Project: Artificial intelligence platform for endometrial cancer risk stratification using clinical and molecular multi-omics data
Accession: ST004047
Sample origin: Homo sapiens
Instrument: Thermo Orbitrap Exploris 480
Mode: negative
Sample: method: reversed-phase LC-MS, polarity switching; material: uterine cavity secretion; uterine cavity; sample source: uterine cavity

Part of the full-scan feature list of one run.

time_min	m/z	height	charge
5.37	122.033	7.8e6	1
5.37	265.048	5.1e6	1
5.38	203.033	8.9e6	1
5.41	331.130	5.4e6	1
5.45	187.097	2.5e7	1
5.46	255.114	1.0e7	1
5.57	331.130	1.9e7	1
5.58	539.250	5.7e6	1
5.60	283.969	6.6e6	1
5.64	171.103	6.8e6	1
5.65	116.929	4.8e6	-
5.68	313.119	5.8e6	1
5.70	199.007	1.7e7	1
5.73	331.130	9.1e6	1
5.76	329.190	8.7e6	1
5.78	188.072	8.0e6	1
5.85	146.966	5.2e6	-
5.86	100.934	4.9e6	-
5.87	121.030	5.5e6	-
5.88	146.966	5.6e6	-
5.94	246.950	6.0e6	1
5.96	201.022	1.2e7	1
5.97	383.153	5.3e6	1
5.98	146.966	5.4e6	-
6.00	273.080	5.3e6	1
6.01	313.119	3.9e7	1
6.01	228.160	1.1e7	1
6.01	100.934	5.3e6	-
6.09	115.076	2.9e7	1
6.09	164.072	5.6e6	1
6.10	369.275	4.4e8	1
6.10	309.254	1.0e8	1
6.10	345.231	3.5e7	1
6.10	355.260	2.4e7	1
6.10	372.250	1.9e7	1
6.10	100.934	9.3e6	-
6.10	116.928	7.0e6	-
6.10	115.921	5.8e6	-
6.10	425.338	5.2e6	1
6.11	121.029	4.8e6	-
6.12	141.017	1.9e7	1
6.13	115.076	1.2e7	-
6.17	313.119	3.4e7	1
6.30	253.135	6.8e6	1
6.30	146.966	6.2e6	-
6.33	146.966	6.8e6	-
6.35	242.176	3.5e7	1
6.35	149.061	2.2e7	1
6.42	227.108	5.5e6	1
6.43	253.135	7.5e6	1
6.44	353.160	3.4e7	1
6.44	146.966	7.8e6	-
6.44	179.071	7.6e6	1
6.44	100.934	6.7e6	-
6.49	236.096	5.2e6	1
6.51	273.171	2.0e7	1
6.53	146.966	8.6e6	-
6.54	329.233	2.1e7	1
6.59	100.934	8.3e6	-
6.61	239.092	3.0e8	1
6.61	195.102	8.1e7	1
6.61	261.074	3.8e7	1
6.61	343.077	8.5e6	1
6.61	217.084	8.0e6	1
6.61	501.174	6.3e6	1
6.61	545.138	5.6e6	1
6.61	324.070	5.4e6	1
6.61	523.156	5.3e6	1
6.62	587.214	5.1e6	1
6.64	229.144	3.6e7	1
6.64	251.126	5.2e6	1
6.67	129.092	1.0e7	1
6.67	146.966	9.4e6	-
6.70	631.240	9.4e7	1
6.70	653.222	1.7e7	1
6.70	383.161	1.5e7	1
6.71	115.921	4.9e6	-
6.71	253.135	4.8e6	1
6.72	209.095	3.0e7	1
6.72	146.966	9.1e6	-
6.75	367.158	6.7e7	1
6.75	253.121	9.6e6	1
6.77	374.245	8.9e7	1
6.77	115.921	7.0e6	-
6.79	116.929	5.6e6	-
6.81	223.028	4.4e7	-
6.81	239.060	1.8e7	-
6.81	251.114	7.9e6	-
6.81	224.027	5.7e6	1
6.82	224.062	7.9e6	2
6.86	146.966	9.3e6	-
6.88	369.174	1.0e7	1
6.88	187.134	6.7e6	1
6.90	165.092	6.4e6	1
6.90	570.341	5.8e6	1
6.94	146.966	9.7e6	-
6.96	209.085	2.1e8	1
6.96	294.063	5.1e6	1
6.96	545.204	5.0e6	1
6.97	211.134	3.0e7	1
6.97	167.144	6.2e6	1
6.98	146.966	9.8e6	-
7.00	143.108	1.1e7	1
7.04	207.139	9.1e6	1
7.05	89.024	5.0e6	1
7.07	682.512	1.6e7	1
7.08	369.174	5.4e7	1
7.08	581.240	2.0e7	1
7.11	473.218	1.2e7	1
7.11	115.921	6.3e6	-
7.12	167.108	5.5e6	1
7.13	143.108	8.4e7	1
7.13	225.111	8.8e6	1
7.14	293.176	3.4e7	1
7.14	528.177	7.2e6	1
7.15	236.105	8.0e6	1
7.15	187.134	5.8e6	1
7.15	221.155	5.6e6	1
7.17	254.623	4.8e6	2
7.18	407.280	5.4e6	1
7.22	146.966	1.0e7	-
7.26	257.176	6.0e6	1
7.28	448.307	3.7e7	1
7.30	197.097	9.6e6	1
7.33	267.124	3.2e7	1
7.33	223.134	8.2e6	1
7.33	289.106	5.1e6	1
7.34	391.285	4.9e6	1
7.36	194.082	5.0e6	1
7.37	265.130	8.4e6	1
7.42	311.223	1.2e7	1
7.45	209.097	6.6e6	1
7.47	448.307	9.2e6	1
7.47	498.289	6.9e6	1
7.47	307.191	6.4e6	1
7.48	369.174	4.8e6	1
7.49	293.161	4.2e7	1
7.49	233.103	6.3e6	1
7.53	157.123	5.6e7	1
7.53	239.126	5.0e6	1
7.54	169.123	6.0e7	1
7.57	211.113	2.0e7	1
7.58	146.966	1.3e7	-
7.59	277.181	2.6e8	1
7.59	299.163	1.3e7	1
7.59	115.921	8.4e6	-
7.59	359.184	6.3e6	1
7.59	116.929	6.1e6	-
7.64	237.126	1.6e7	1
7.64	239.165	5.9e6	1
7.66	233.155	5.3e7	1
7.66	247.170	5.1e6	1
7.67	100.934	1.4e7	-
7.67	83.025	4.8e6	-
7.68	368.976	3.2e7	1
7.68	412.966	5.5e6	1
7.69	255.631	7.5e6	2
7.76	391.285	9.8e6	1
7.76	115.921	8.2e6	-
7.76	309.207	6.7e6	1
7.80	116.929	5.6e6	-
7.83	285.207	1.4e7	1
7.84	183.139	1.6e7	1
7.86	391.285	6.5e6	1
7.87	146.966	1.2e7	-
7.87	115.921	8.9e6	-
7.87	116.928	5.8e6	-
7.88	171.139	1.9e8	1
7.88	253.142	8.0e6	1
7.88	225.128	7.9e6	1
7.88	195.139	5.1e6	1
7.91	100.934	1.6e7	-
7.92	498.263	6.0e6	1
7.93	429.301	3.1e7	1
7.93	271.228	2.2e7	1
7.93	116.928	6.3e6	-
7.93	83.025	5.6e6	-
7.95	431.317	1.5e7	1
7.97	279.233	6.1e6	1
7.98	115.921	8.9e6	-
7.99	146.966	1.4e7	-
7.99	418.973	7.3e6	1
7.99	83.025	5.5e6	-
8.00	221.155	7.7e6	1
8.00	1169.761	7.6e6	1
8.00	241.181	5.1e6	1
8.02	1125.735	1.4e7	1
8.02	116.929	5.7e6	-
8.03	311.223	3.0e7	1
8.03	115.921	8.5e6	-
8.03	235.170	5.2e6	1
8.05	1081.709	2.2e7	1
8.05	295.228	8.4e6	1
8.05	291.197	6.9e6	1
8.07	1037.683	3.4e7	1
8.07	552.331	5.1e6	1
8.08	626.346	1.2e7	1
8.08	552.309	9.5e6	1
8.08	83.025	5.5e6	-
8.08	478.294	5.4e6	1
8.09	993.657	4.9e7	1
8.09	250.145	3.1e7	1
8.10	498.930	5.6e7	1
8.10	115.921	8.6e6	-
8.11	165.041	8.1e6	-
8.12	949.631	5.3e7	1
8.13	197.155	2.3e7	1
8.14	905.605	7.0e7	1
8.14	891.589	5.2e6	1
8.16	524.278	1.2e8	1
8.16	450.262	1.1e7	1
8.17	602.346	3.0e7	1
8.17	528.309	2.6e7	1
8.18	861.578	7.2e7	1
8.18	847.563	5.3e6	1
8.19	146.966	2.8e7	-
8.19	100.934	1.7e7	-
8.20	185.155	1.4e7	1
8.20	115.921	1.0e7	-
8.21	817.552	7.5e7	1
8.21	581.321	6.5e6	1
8.21	803.536	5.7e6	1
8.22	578.346	6.8e7	1
8.22	504.309	6.3e7	1
8.22	564.330	6.8e6	1
8.22	378.241	4.9e6	1
8.23	247.170	8.2e6	1
8.24	500.278	3.2e8	1
8.24	773.526	7.0e7	1
8.24	530.895	2.2e7	1
8.24	303.025	1.8e7	1
8.24	303.233	1.4e7	1
8.24	759.510	6.0e6	1
8.25	205.160	2.0e8	1
8.25	528.273	1.2e7	1
8.28	729.500	6.4e7	1
8.28	146.966	3.6e7	-
8.28	449.254	7.6e6	-
8.28	468.970	6.1e6	1
8.29	277.166	4.7e8	1
8.29	233.103	1.5e7	1
8.29	337.187	1.4e7	1
8.29	323.171	9.2e6	1
8.29	83.025	5.9e6	-
8.30	476.278	1.8e8	1
8.30	279.233	1.1e7	1
8.31	685.474	4.6e7	1
8.31	295.228	5.9e6	-
8.32	526.294	5.0e7	1
8.32	840.575	5.7e6	-
8.33	223.170	5.8e7	1
8.33	115.921	1.3e7	-
8.33	313.238	1.2e7	1
8.34	146.966	4.5e7	-
8.34	641.448	3.3e7	1
8.34	116.928	1.0e7	-
8.35	281.248	1.2e7	1
8.36	293.212	5.7e6	1
8.38	604.362	7.3e6	1
8.38	530.325	7.2e6	1
8.39	597.422	1.4e7	1
8.40	265.157	9.7e6	1
8.41	554.346	4.8e7	1
8.41	480.309	3.7e7	1
8.41	540.331	6.0e6	1
8.41	557.321	5.8e6	1
8.42	237.186	5.3e6	1
8.43	100.934	3.4e7	-
8.43	116.929	1.2e7	-
8.43	115.076	5.3e6	-
8.44	219.175	5.0e7	1
8.44	115.921	2.1e7	-
8.45	301.166	5.7e7	1
8.45	502.294	3.0e7	1
8.45	361.187	5.0e6	1
8.46	842.591	1.7e7	1
8.46	526.294	1.2e7	1
8.46	213.186	6.4e6	1
8.48	299.259	2.1e7	1
8.48	768.554	8.5e6	1
8.48	191.020	5.9e6	1
8.49	489.358	8.2e6	1
8.50	199.170	5.7e8	1
8.50	452.278	2.1e7	1
8.50	134.895	8.4e6	-
8.50	83.025	7.0e6	-
8.50	281.173	5.3e6	1
8.51	480.309	2.1e8	1
8.51	554.346	2.0e8	1
8.51	100.934	3.4e7	-
8.51	255.233	2.9e7	1
8.51	694.502	2.7e7	1
8.51	115.921	1.9e7	-
8.51	540.331	1.8e7	1
8.51	557.321	1.8e7	1
8.51	460.283	7.2e6	1
8.51	1049.678	5.2e6	1
8.52	83.025	8.4e6	-
8.55	116.929	9.1e6	-
8.55	595.406	5.4e6	1
8.56	249.186	5.6e7	1
8.56	297.243	2.6e7	1
8.56	1065.714	8.0e6	1
8.56	551.379	6.8e6	1
8.57	223.028	1.3e7	-
8.57	239.060	5.3e6	-
8.59	265.148	3.9e8	1
8.59	580.362	5.5e7	1
8.59	506.325	5.2e7	1
8.59	363.185	2.9e7	1
8.59	381.195	2.3e7	1
8.59	1021.688	9.0e6	1
8.60	452.278	1.6e8	1
8.60	507.354	6.4e6	1
8.60	284.223	5.8e6	1
8.60	583.336	5.4e6	1
8.61	365.270	1.4e7	1
8.62	528.309	3.4e7	1
8.62	977.662	1.4e7	1
8.62	463.327	6.4e6	1
8.63	297.153	3.0e7	1
8.64	219.175	3.4e7	1
8.64	933.636	1.9e7	1
8.64	411.290	1.2e7	1
8.65	419.301	5.8e6	1
8.66	243.196	4.8e6	1
8.67	478.294	2.5e8	1
8.67	889.610	2.0e7	1
8.67	281.248	1.6e7	1
8.67	375.275	5.1e6	1
8.69	83.025	8.7e6	-
8.69	695.312	5.1e6	1
8.70	225.186	4.3e7	1
8.70	742.539	3.2e7	1
8.70	331.249	5.9e6	1
8.71	816.575	7.3e7	1
8.71	845.584	2.7e7	1
8.71	287.223	7.0e6	1
8.72	464.314	8.5e6	1
8.72	538.351	6.8e6	1
8.74	801.558	2.7e7	1
8.75	540.367	8.4e6	1
8.75	483.369	5.8e6	1
8.76	251.202	2.2e7	1
8.76	466.330	1.0e7	1
8.76	504.310	7.9e6	1
8.77	213.186	3.0e7	1
8.77	757.532	2.3e7	1
8.80	301.217	1.1e8	1
8.80	568.268	3.1e7	1
8.80	643.288	1.0e7	1
8.80	465.358	8.8e6	1
8.81	713.505	2.1e7	1
8.82	436.283	2.3e8	1
8.82	309.174	7.4e7	1
8.82	517.390	9.5e6	1
8.83	271.228	4.8e6	1
8.84	415.321	8.2e7	1
8.84	116.928	9.0e6	-
8.84	115.076	7.2e6	-
8.85	669.479	1.3e7	1
8.85	438.300	7.0e6	1
8.85	466.294	4.9e6	1
8.86	358.296	5.0e6	1
8.87	277.217	2.7e8	1
8.87	462.299	8.4e7	1
8.88	311.168	1.3e8	1
8.88	555.272	1.2e7	1
8.88	625.452	6.7e6	1
8.88	457.236	6.6e6	1
8.89	619.288	1.2e8	1
8.89	544.268	4.1e7	1
8.89	100.934	3.9e7	-
8.89	115.921	2.2e7	-
8.91	353.200	5.2e7	1
8.91	251.202	1.4e7	1
8.91	666.059	1.2e7	1
8.91	239.202	5.9e6	1
8.91	437.327	5.4e6	1
8.92	582.377	1.1e7	1
8.92	508.341	9.0e6	1
8.92	297.243	7.0e6	1
8.94	397.226	2.5e7	1
8.94	441.253	1.3e7	1
8.94	421.226	1.1e7	1
8.94	485.279	6.3e6	1
8.95	819.548	9.9e6	1
8.96	327.233	1.1e9	1
8.96	100.934	4.4e7	-
8.96	283.243	3.5e7	1
8.96	115.921	2.4e7	-
8.96	391.285	2.0e7	1
8.96	1084.794	1.1e7	1
8.97	595.289	3.6e7	1
8.97	83.025	9.6e6	-
8.97	223.028	9.0e6	-
8.97	520.268	7.7e6	1
8.97	313.238	4.9e6	1
8.98	850.596	4.9e6	1
8.99	351.185	2.3e7	1
